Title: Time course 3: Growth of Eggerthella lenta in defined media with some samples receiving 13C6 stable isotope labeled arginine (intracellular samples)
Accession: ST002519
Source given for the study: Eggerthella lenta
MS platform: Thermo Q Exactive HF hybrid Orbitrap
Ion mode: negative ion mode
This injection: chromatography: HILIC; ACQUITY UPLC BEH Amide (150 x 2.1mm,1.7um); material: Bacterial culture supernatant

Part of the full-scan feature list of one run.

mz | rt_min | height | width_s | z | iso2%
312.8872 | 9.66 | 7.0e3 | 38 | - | -
188.8663 | 9.66 | 6.8e3 | 34 | - | -
115.8986 | 9.68 | 3.0e4 | 10 | - | -
340.8604 | 9.68 | 2.9e4 | 7 | - | -
262.9120 | 9.68 | 2.3e4 | 16 | - | -
228.9048 | 9.68 | 1.9e4 | 16 | - | -
268.8779 | 9.68 | 1.8e4 | 10 | - | -
211.9147 | 9.68 | 1.3e4 | 20 | - | -
196.9221 | 9.68 | 1.3e4 | 11 | - | -
388.8420 | 9.68 | 1.0e4 | 7 | - | -
156.9005 | 9.68 | 8.9e3 | 13 | - | -
148.9188 | 9.69 | 5.7e4 | 10 | - | -
198.8949 | 9.69 | 5.5e4 | 15 | - | -
226.9094 | 9.69 | 5.0e4 | 12 | - | -
328.9041 | 9.69 | 3.3e4 | 19 | - | -
342.8552 | 9.69 | 2.5e4 | 6 | - | -
330.8997 | 9.69 | 1.5e4 | 14 | - | -
182.9195 | 9.69 | 1.4e4 | 10 | - | -
89.9258 | 9.69 | 1.4e4 | 8 | - | -
115.9453 | 9.69 | 1.4e4 | 6 | - | -
346.8257 | 9.69 | 1.2e4 | 5 | - | -
402.8578 | 9.69 | 1.2e4 | 12 | - | -
215.8851 | 9.69 | 1.1e4 | 23 | - | -
476.8336 | 9.69 | 1.1e4 | 6 | - | -
150.9165 | 9.69 | 1.0e4 | 9 | - | -
128.0087 | 9.69 | 1.0e4 | 11 | - | -
218.8537 | 9.69 | 9.9e3 | 19 | - | -
478.8305 | 9.69 | 7.6e3 | 7 | - | -
474.8348 | 9.69 | 7.2e3 | 20 | - | -
416.8088 | 9.69 | 7.1e3 | 6 | - | -
174.8641 | 9.69 | 7.0e3 | 16 | - | -
94.9266 | 9.69 | 7.0e3 | 13 | - | -
92.9291 | 9.70 | 4.1e4 | 13 | - | -
209.9192 | 9.70 | 3.3e4 | 16 | - | -
154.9051 | 9.70 | 2.5e4 | 21 | - | -
338.8594 | 9.70 | 2.1e4 | 12 | - | -
408.8472 | 9.70 | 1.2e4 | 8 | - | -
344.8255 | 9.70 | 1.2e4 | 10 | - | -
286.8418 | 9.70 | 1.0e4 | 16 | - | -
277.9068 | 9.70 | 1.0e4 | 22 | - | -
390.8412 | 9.70 | 9.2e3 | 6 | - | -
149.9369 | 9.70 | 8.6e3 | 31 | - | -
116.9336 | 9.70 | 8.5e3 | 25 | - | -
412.8133 | 9.70 | 7.9e3 | 16 | - | -
345.8944 | 9.70 | 7.8e3 | 20 | - | -
189.8620 | 9.70 | 7.6e3 | 10 | - | -
344.8513 | 9.70 | 7.2e3 | 8 | - | -
219.8457 | 9.72 | 1.0e4 | 9 | - | -
406.8473 | 9.72 | 9.3e3 | 13 | - | -
90.9989 | 9.73 | 9.1e3 | 13 | - | -
227.8946 | 9.73 | 8.7e3 | 10 | - | -
398.8872 | 9.73 | 7.0e3 | 15 | - | -
116.9308 | 9.74 | 1.1e4 | 8 | - | -
146.9686 | 9.76 | 1.3e4 | 4 | - | -
96.9602 | 9.77 | 6.1e4 | 31 | - | -
61.9977 | 9.77 | 1.6e4 | 11 | - | -
116.9528 | 9.77 | 1.2e4 | 10 | - | -
100.9050 | 9.77 | 7.4e3 | 15 | - | -
115.9445 | 9.78 | 2.3e4 | 2 | - | -
96.9877 | 9.78 | 7.7e3 | 6 | - | -
128.0085 | 9.80 | 9.8e3 | 39 | - | -
100.9158 | 9.80 | 9.7e3 | 35 | - | -
283.8728 | 9.81 | 1.3e4 | 23 | - | -
115.9156 | 9.83 | 1.5e4 | 7 | - | -
116.9318 | 9.85 | 1.0e4 | 9 | - | -
146.9721 | 9.85 | 8.6e3 | 12 | - | -
202.9066 | 9.85 | 6.9e3 | 11 | - | -
146.9730 | 9.86 | 1.0e4 | 5 | - | -
336.8882 | 9.86 | 7.5e3 | 10 | - | -
193.9269 | 9.86 | 7.5e3 | 52 | - | -
61.9977 | 9.87 | 1.8e4 | 11 | - | -
146.9983 | 9.87 | 1.8e4 | 9 | - | -
256.8466 | 9.87 | 8.4e3 | 9 | - | -
239.0168 | 9.89 | 1.2e4 | 8 | - | -
212.0635 | 9.89 | 9.7e3 | 117 | - | -
143.0351 | 9.89 | 7.5e3 | 38 | - | -
343.8941 | 9.89 | 7.1e3 | 12 | - | -
146.9322 | 9.90 | 1.7e4 | 12 | - | -
212.0203 | 9.90 | 1.4e4 | 31 | - | -
144.8911 | 9.90 | 1.4e4 | 38 | - | -
100.9148 | 9.90 | 1.2e4 | 52 | - | -
96.9529 | 9.91 | 7.0e3 | 11 | - | -
216.8811 | 9.94 | 2.5e4 | 41 | - | -
362.8759 | 9.94 | 1.5e4 | 78 | - | -
198.8855 | 9.94 | 1.3e4 | 6 | - | -
332.8599 | 9.94 | 9.3e3 | 10 | - | -
116.0133 | 9.94 | 9.1e3 | 27 | - | -
128.0375 | 9.94 | 9.0e3 | 13 | - | -
247.8925 | 9.94 | 7.5e3 | 22 | - | -
196.8854 | 9.95 | 7.4e4 | 5 | - | -
194.9282 | 9.95 | 6.4e4 | 2 | - | -
161.9137 | 9.95 | 6.4e4 | 15 | - | -
255.8224 | 9.95 | 5.6e4 | 9 | - | -
245.8950 | 9.95 | 4.8e4 | 17 | - | -
179.8827 | 9.95 | 4.7e4 | 4 | - | -
98.9560 | 9.95 | 4.6e4 | 6 | - | -
164.9477 | 9.95 | 4.1e4 | 5 | - | -
153.8687 | 9.95 | 4.1e4 | 9 | - | -
248.9221 | 9.95 | 3.9e4 | 8 | 1 | -
169.8341 | 9.95 | 3.9e4 | 21 | - | -
216.8539 | 9.95 | 3.4e4 | 12 | - | -
186.9296 | 9.95 | 2.9e4 | 7 | - | -
115.9247 | 9.95 | 2.7e4 | 10 | - | -
143.9157 | 9.95 | 2.6e4 | 11 | - | -
155.8657 | 9.95 | 2.6e4 | 5 | - | -
194.9370 | 9.95 | 2.4e4 | 5 | - | -
199.8512 | 9.95 | 2.1e4 | 36 | - | -
316.8444 | 9.95 | 1.9e4 | 5 | - | -
196.8533 | 9.95 | 1.8e4 | 20 | - | -
259.8164 | 9.95 | 1.7e4 | 6 | - | -
336.8586 | 9.95 | 1.4e4 | 6 | - | -
100.9522 | 9.95 | 1.3e4 | 45 | - | -
336.8684 | 9.95 | 1.3e4 | 6 | - | -
238.9012 | 9.95 | 1.2e4 | 9 | - | -
100.9358 | 9.95 | 1.1e4 | 6 | - | -
254.9174 | 9.95 | 1.0e4 | 10 | - | -
237.8884 | 9.95 | 1.0e4 | 11 | - | -
217.8541 | 9.95 | 9.8e3 | 5 | - | -
223.8725 | 9.95 | 9.3e3 | 17 | - | -
294.8622 | 9.95 | 9.1e3 | 6 | - | -
200.8808 | 9.95 | 8.7e3 | 4 | - | -
98.9645 | 9.95 | 8.2e3 | 5 | - | -
162.9139 | 9.95 | 7.4e3 | 17 | - | -
185.0934 | 9.95 | 7.3e3 | 40 | - | -
154.9189 | 9.95 | 7.0e3 | 9 | - | -
154.8956 | 9.95 | 6.9e3 | 9 | - | -
257.8195 | 9.97 | 5.6e4 | 9 | - | -
216.9190 | 9.97 | 4.5e4 | 8 | - | -
124.9841 | 9.97 | 2.4e4 | 13 | - | -
264.8726 | 9.97 | 1.9e4 | 6 | - | -
236.8781 | 9.97 | 1.7e4 | 8 | - | -
171.8317 | 9.97 | 1.6e4 | 17 | - | -
200.8591 | 9.97 | 1.3e4 | 24 | - | -
314.8963 | 9.97 | 9.4e3 | 12 | - | -
161.9357 | 9.97 | 8.9e3 | 20 | - | -
317.8305 | 9.97 | 8.0e3 | 19 | - | -
232.9224 | 9.97 | 8.0e3 | 13 | - | -
164.9351 | 9.97 | 7.3e3 | 5 | - | -
241.8990 | 9.97 | 7.0e3 | 20 | - | -
167.8368 | 9.98 | 3.1e4 | 22 | - | -
115.8987 | 9.98 | 3.1e4 | 5 | - | -
194.8558 | 9.98 | 2.5e4 | 15 | - | -
159.9392 | 9.98 | 1.6e4 | 31 | - | -
221.8748 | 9.98 | 1.2e4 | 12 | - | -
315.8339 | 9.98 | 1.0e4 | 32 | - | -
266.8733 | 9.98 | 9.7e3 | 7 | - | -
301.8968 | 9.98 | 9.4e3 | 9 | - | -
338.8265 | 9.98 | 7.1e3 | 10 | - | -
220.8733 | 9.98 | 6.9e3 | 14 | - | -
144.9301 | 9.99 | 8.1e3 | 17 | - | -
336.8784 | 9.99 | 8.0e3 | 11 | - | -
100.9050 | 9.99 | 6.9e3 | 6 | - | -
145.9418 | 10.00 | 1.9e4 | 30 | - | -
117.0426 | 10.00 | 1.5e4 | 46 | - | -
144.9554 | 10.00 | 1.4e4 | 37 | - | -
100.0405 | 10.02 | 7.9e3 | 98 | - | -
115.8971 | 10.03 | 2.6e4 | 25 | - | -
144.8933 | 10.04 | 1.2e4 | 20 | - | -
128.0100 | 10.04 | 9.2e3 | 24 | - | -
304.9091 | 10.04 | 8.2e3 | 20 | - | -
189.9318 | 10.06 | 2.9e4 | 30 | - | -
159.9792 | 10.06 | 2.3e4 | 31 | - | -
117.0243 | 10.06 | 7.6e3 | 10 | - | -
178.9034 | 10.06 | 7.1e3 | 15 | - | -
212.1297 | 10.07 | 1.3e4 | 9 | - | -
96.9714 | 10.08 | 7.4e3 | 11 | - | -
210.9502 | 10.09 | 1.2e4 | 21 | - | -
226.9662 | 10.11 | 2.6e4 | 26 | - | -
116.9972 | 10.11 | 1.3e4 | 28 | - | -
146.9602 | 10.11 | 9.6e3 | 7 | - | -
116.0133 | 10.11 | 8.8e3 | 14 | - | -
100.9051 | 10.11 | 8.4e3 | 7 | - | -
100.9531 | 10.11 | 8.0e3 | 6 | - | -
230.9090 | 10.11 | 7.5e3 | 23 | - | -
252.9038 | 10.11 | 6.8e3 | 24 | - | -
362.9415 | 10.11 | 6.7e3 | 5 | - | -
115.9156 | 10.12 | 1.0e4 | 4 | - | -
300.9198 | 10.12 | 7.6e3 | 23 | - | -
160.9762 | 10.13 | 3.0e4 | 31 | - | -
256.8466 | 10.15 | 7.9e3 | 24 | - | -
130.9837 | 10.17 | 1.5e4 | 23 | - | -
117.0436 | 10.17 | 1.2e4 | 6 | - | -
306.9093 | 10.17 | 7.2e3 | 25 | - | -
100.9042 | 10.19 | 7.8e3 | 44 | - | -
249.9349 | 10.19 | 7.3e3 | 24 | - | -
162.9312 | 10.19 | 6.9e3 | 5 | - | -
229.9011 | 10.20 | 2.0e4 | 24 | - | -
175.9688 | 10.20 | 1.8e4 | 24 | - | -
116.9310 | 10.20 | 1.2e4 | 15 | - | -
294.9537 | 10.20 | 1.1e4 | 25 | - | -
316.9482 | 10.20 | 9.2e3 | 22 | - | -
91.0004 | 10.21 | 1.8e4 | 15 | - | -
115.9240 | 10.23 | 2.5e4 | 9 | - | -
243.9564 | 10.23 | 8.6e3 | 22 | - | -
100.9357 | 10.23 | 8.0e3 | 4 | - | -
178.9034 | 10.24 | 6.7e3 | 10 | - | -
91.0204 | 10.25 | 4.1e4 | 14 | - | -
116.9065 | 10.27 | 1.2e4 | 8 | - | -
113.0089 | 10.27 | 9.1e3 | 5 | - | -
343.8939 | 10.29 | 7.8e3 | 26 | - | -
146.9691 | 10.32 | 1.8e4 | 7 | - | -
146.9324 | 10.32 | 1.8e4 | 13 | - | -
116.9958 | 10.32 | 1.5e4 | 44 | - | -
117.0212 | 10.32 | 1.5e4 | 3 | - | -
112.9631 | 10.32 | 1.3e4 | 17 | - | -
116.0120 | 10.32 | 1.1e4 | 42 | - | -
144.9262 | 10.32 | 1.1e4 | 3 | - | -
146.9730 | 10.32 | 9.9e3 | 6 | - | -
200.0932 | 10.32 | 7.4e3 | 19 | - | -
146.9724 | 10.34 | 1.2e4 | 12 | - | -
115.9253 | 10.36 | 1.8e4 | 17 | - | -
115.9268 | 10.36 | 1.1e4 | 7 | - | -
189.9213 | 10.37 | 9.0e3 | 39 | - | -
119.0350 | 10.38 | 3.8e4 | 110 | - | -
165.8945 | 10.38 | 3.2e4 | 41 | - | -
294.9152 | 10.38 | 1.2e4 | 33 | - | -
116.0583 | 10.38 | 1.1e4 | 35 | - | -
173.9680 | 10.38 | 7.5e3 | 35 | - | -
356.9244 | 10.38 | 6.8e3 | 20 | - | -
175.9247 | 10.40 | 1.9e4 | 44 | - | -
115.9446 | 10.40 | 1.8e4 | 13 | - | -
115.8987 | 10.40 | 1.8e4 | 9 | - | -
147.0000 | 10.40 | 1.5e4 | 16 | - | -
117.0434 | 10.40 | 1.4e4 | 19 | - | -
316.8973 | 10.40 | 1.3e4 | 43 | - | -
116.9526 | 10.40 | 1.2e4 | 13 | - | -
243.9180 | 10.40 | 1.0e4 | 22 | - | -
128.0628 | 10.40 | 1.0e4 | 19 | - | -
144.9563 | 10.40 | 8.8e3 | 24 | - | -
105.0194 | 10.40 | 7.9e3 | 43 | - | -
128.0375 | 10.41 | 1.1e4 | 10 | - | -
268.8688 | 10.41 | 9.7e3 | 40 | - | -
121.9046 | 10.44 | 7.2e3 | 45 | - | -
146.9614 | 10.45 | 3.5e4 | 6 | - | -
119.9076 | 10.45 | 2.3e4 | 33 | - | -
146.9982 | 10.45 | 1.9e4 | 27 | - | -
390.8745 | 10.45 | 1.2e4 | 36 | - | -
174.9651 | 10.45 | 1.0e4 | 7 | - | -
174.9263 | 10.46 | 6.5e4 | 53 | - | -
164.8976 | 10.46 | 1.1e4 | 31 | - | -
378.9189 | 10.48 | 1.4e4 | 45 | - | -
146.9348 | 10.48 | 1.4e4 | 17 | - | -
248.9097 | 10.49 | 2.2e4 | 36 | - | -
164.9273 | 10.49 | 2.0e4 | 34 | - | -
288.9368 | 10.49 | 1.5e4 | 23 | - | -
327.9216 | 10.49 | 1.0e4 | 53 | - | -
166.9244 | 10.49 | 8.3e3 | 29 | - | -
194.8975 | 10.49 | 8.0e3 | 42 | - | -
242.1764 | 10.49 | 7.0e3 | 101 | - | -
186.0773 | 10.49 | 6.7e3 | 56 | - | -
171.9319 | 10.50 | 3.1e4 | 59 | - | -
174.9980 | 10.50 | 2.2e4 | 16 | - | -
91.0004 | 10.50 | 2.1e4 | 7 | - | -
125.8732 | 10.50 | 1.7e4 | 17 | - | -
116.0134 | 10.52 | 8.2e3 | 18 | - | -
398.8265 | 10.52 | 7.2e3 | 19 | - | -
226.9277 | 10.53 | 4.2e4 | 33 | - | -
146.9615 | 10.53 | 4.0e4 | 7 | - | -
325.8627 | 10.53 | 1.3e4 | 44 | - | -
212.1340 | 10.53 | 1.2e4 | 14 | - | -
502.8600 | 10.53 | 1.1e4 | 18 | - | -
146.9698 | 10.53 | 1.1e4 | 6 | - | -
365.8845 | 10.53 | 1.1e4 | 28 | - | -
116.9320 | 10.53 | 8.0e3 | 10 | - | -
586.8201 | 10.53 | 7.8e3 | 22 | - | -
191.9464 | 10.54 | 5.8e4 | 41 | - | -
310.9313 | 10.54 | 3.2e4 | 42 | - | -
321.9047 | 10.54 | 2.3e4 | 20 | - | -
518.8325 | 10.54 | 1.1e4 | 19 | - | -
130.9365 | 10.54 | 8.3e3 | 54 | - | -
372.9020 | 10.56 | 4.2e4 | 26 | - | -
246.8867 | 10.56 | 2.4e4 | 33 | - | -
434.8724 | 10.56 | 1.4e4 | 20 | - | -
389.8921 | 10.56 | 8.8e3 | 28 | - | -
130.9663 | 10.56 | 8.7e3 | 33 | - | -
440.8895 | 10.57 | 1.8e4 | 27 | - | -
324.8824 | 10.57 | 1.2e4 | 21 | - | -
208.9172 | 10.57 | 1.1e4 | 28 | - | -
457.8800 | 10.57 | 6.8e3 | 13 | - | -
322.8871 | 10.58 | 2.2e4 | 33 | - | -
61.9973 | 10.59 | 1.6e4 | 23 | - | -
173.9682 | 10.59 | 8.9e3 | 22 | - | -
310.8580 | 10.59 | 7.4e3 | 32 | - | -
175.0004 | 10.61 | 1.8e4 | 14 | - | -
113.0086 | 10.61 | 9.0e3 | 5 | - | -
147.9270 | 10.61 | 6.7e3 | 11 | - | -
129.9364 | 10.62 | 5.7e4 | 65 | - | -
388.8744 | 10.62 | 3.2e4 | 54 | - | -
174.9150 | 10.62 | 2.4e4 | 18 | - | -
212.0172 | 10.62 | 1.6e4 | 45 | - | -
116.9958 | 10.62 | 1.6e4 | 17 | - | -
61.9793 | 10.62 | 1.5e4 | 22 | - | -
310.8801 | 10.62 | 1.3e4 | 16 | - | -
174.9472 | 10.62 | 1.3e4 | 23 | - | -
173.8837 | 10.62 | 7.6e3 | 52 | - | -
320.8866 | 10.63 | 8.0e4 | 40 | - | -
202.9291 | 10.63 | 4.3e4 | 77 | - | -
178.9491 | 10.63 | 3.8e4 | 32 | - | -
259.9339 | 10.63 | 2.0e4 | 50 | - | -
450.8453 | 10.63 | 1.5e4 | 24 | - | -
326.8528 | 10.63 | 1.3e4 | 39 | - | -
116.9056 | 10.63 | 1.2e4 | 30 | - | -
112.9636 | 10.63 | 1.1e4 | 23 | - | -
128.0085 | 10.63 | 1.0e4 | 32 | - | -
394.8404 | 10.63 | 9.6e3 | 60 | - | -
405.8646 | 10.63 | 9.3e3 | 41 | - | -
214.0810 | 10.63 | 7.9e3 | 51 | - | -
208.9365 | 10.66 | 1.5e4 | 33 | - | -
318.8914 | 10.66 | 6.9e3 | 27 | - | -
117.9287 | 10.67 | 6.8e4 | 9 | - | -
117.0216 | 10.67 | 1.6e4 | 11 | - | -
466.8173 | 10.67 | 1.0e4 | 48 | - | -
90.9885 | 10.70 | 4.2e4 | 6 | - | -
176.9604 | 10.70 | 2.1e4 | 29 | - | -
212.0208 | 10.70 | 1.3e4 | 5 | - | -
61.9798 | 10.70 | 1.2e4 | 10 | - | -
116.9972 | 10.70 | 1.1e4 | 10 | - | -
112.9647 | 10.70 | 8.6e3 | 10 | - | -
115.8981 | 10.70 | 7.8e3 | 31 | - | -
534.8049 | 10.70 | 7.7e3 | 41 | - | -
152.9255 | 10.70 | 6.9e3 | 99 | - | -
116.9210 | 10.71 | 6.5e4 | 9 | - | -
100.9052 | 10.71 | 1.3e4 | 32 | - | -
112.0517 | 10.74 | 7.0e3 | 32 | - | -
456.8620 | 10.75 | 1.4e4 | 56 | - | -
116.0591 | 10.75 | 9.6e3 | 28 | - | -
337.8772 | 10.76 | 1.6e4 | 36 | - | -
147.9470 | 10.76 | 9.2e3 | 53 | - | -
190.8796 | 10.76 | 8.0e3 | 28 | - | -
174.9125 | 10.78 | 1.8e4 | 13 | - | -
173.0821 | 10.78 | 7.8e3 | 10 | - | -
191.9285 | 10.78 | 7.5e3 | 15 | - | -
314.8742 | 10.79 | 7.5e3 | 42 | - | -
91.0193 | 10.80 | 4.7e4 | 14 | - | -
146.9615 | 10.80 | 3.1e4 | 13 | - | -
378.8679 | 10.82 | 8.8e3 | 12 | - | -
146.9717 | 10.83 | 7.9e3 | 10 | - | -
117.0213 | 10.86 | 1.4e4 | 11 | - | -
212.0861 | 10.86 | 8.0e3 | 10 | - | -
124.9551 | 10.86 | 7.6e3 | 17 | - | -
174.9145 | 10.88 | 1.4e4 | 19 | - | -
116.9959 | 10.88 | 1.3e4 | 10 | - | -
200.0931 | 10.88 | 7.5e3 | 22 | - | -
90.9877 | 10.90 | 4.6e4 | 12 | - | -
147.0001 | 10.90 | 1.1e4 | 7 | - | -
175.0005 | 10.90 | 1.1e4 | 22 | - | -
212.1344 | 10.90 | 1.0e4 | 7 | - | -
116.9049 | 10.90 | 8.1e3 | 41 | - | -
116.9528 | 10.90 | 7.5e3 | 7 | - | -
91.0193 | 10.94 | 4.1e4 | 3 | - | -
91.0079 | 10.94 | 1.8e4 | 7 | - | -
212.0872 | 10.94 | 8.3e3 | 4 | - | -
89.0095 | 10.96 | 6.8e3 | 6 | - | -
99.9259 | 10.98 | 8.2e4 | 31 | - | -
117.0422 | 10.98 | 1.6e4 | 8 | - | -
335.8916 | 10.98 | 1.5e4 | 45 | - | -
119.0235 | 10.98 | 8.5e3 | 46 | - | -
190.9766 | 10.98 | 8.4e3 | 45 | - | -
290.8540 | 10.98 | 8.0e3 | 44 | - | -
285.9088 | 10.99 | 4.7e4 | 47 | - | -
462.8273 | 10.99 | 7.0e3 | 8 | - | -
194.8976 | 10.99 | 6.9e3 | 9 | - | -
212.0202 | 11.00 | 1.3e4 | 14 | - | -
146.9341 | 11.04 | 1.5e4 | 11 | - | -
146.9729 | 11.04 | 1.0e4 | 17 | - | -
116.9062 | 11.04 | 8.9e3 | 30 | - | -
128.0376 | 11.04 | 8.8e3 | 19 | - | -
192.9002 | 11.06 | 2.3e4 | 67 | - | -
171.0663 | 11.06 | 7.0e3 | 7 | - | -
112.9634 | 11.08 | 1.1e4 | 13 | - | -
128.0098 | 11.08 | 8.7e3 | 22 | - | -
147.0000 | 11.11 | 1.5e4 | 8 | - | -
61.9976 | 11.11 | 1.4e4 | 14 | - | -
117.0435 | 11.11 | 1.1e4 | 15 | - | -
158.9392 | 11.11 | 9.5e3 | 65 | - | -
113.0086 | 11.11 | 9.0e3 | 8 | - | -
174.8290 | 11.11 | 7.4e3 | 11 | - | -
190.9784 | 11.14 | 6.7e3 | 9 | - | -
218.8767 | 11.15 | 7.2e3 | 18 | - | -
315.8339 | 11.15 | 6.8e3 | 10 | - | -
146.9714 | 11.18 | 1.0e4 | 9 | - | -
91.0195 | 11.19 | 4.6e4 | 15 | - | -
61.9971 | 11.19 | 1.7e4 | 17 | - | -
87.0088 | 11.20 | 4.0e4 | 65 | - | -
172.8305 | 11.20 | 1.3e4 | 34 | - | -
146.9687 | 11.22 | 1.8e4 | 30 | - | -
116.9960 | 11.28 | 1.5e4 | 12 | - | -
190.8789 | 11.30 | 7.4e3 | 26 | - | -
152.9046 | 11.30 | 6.7e3 | 37 | - | -
91.0204 | 11.31 | 4.5e4 | 3 | - | -
147.0002 | 11.31 | 1.6e4 | 4 | - | -
117.0435 | 11.31 | 1.4e4 | 3 | - | -
212.1344 | 11.31 | 1.1e4 | 7 | - | -
113.0087 | 11.31 | 1.0e4 | 7 | - | -
116.0593 | 11.31 | 9.7e3 | 7 | - | -
116.0133 | 11.31 | 7.9e3 | 26 | - | -
175.0003 | 11.31 | 7.7e3 | 7 | - | -
190.9790 | 11.31 | 7.5e3 | 3 | - | -
327.9216 | 11.31 | 7.1e3 | 34 | - | -
89.0405 | 11.31 | 6.9e3 | 6 | - | -
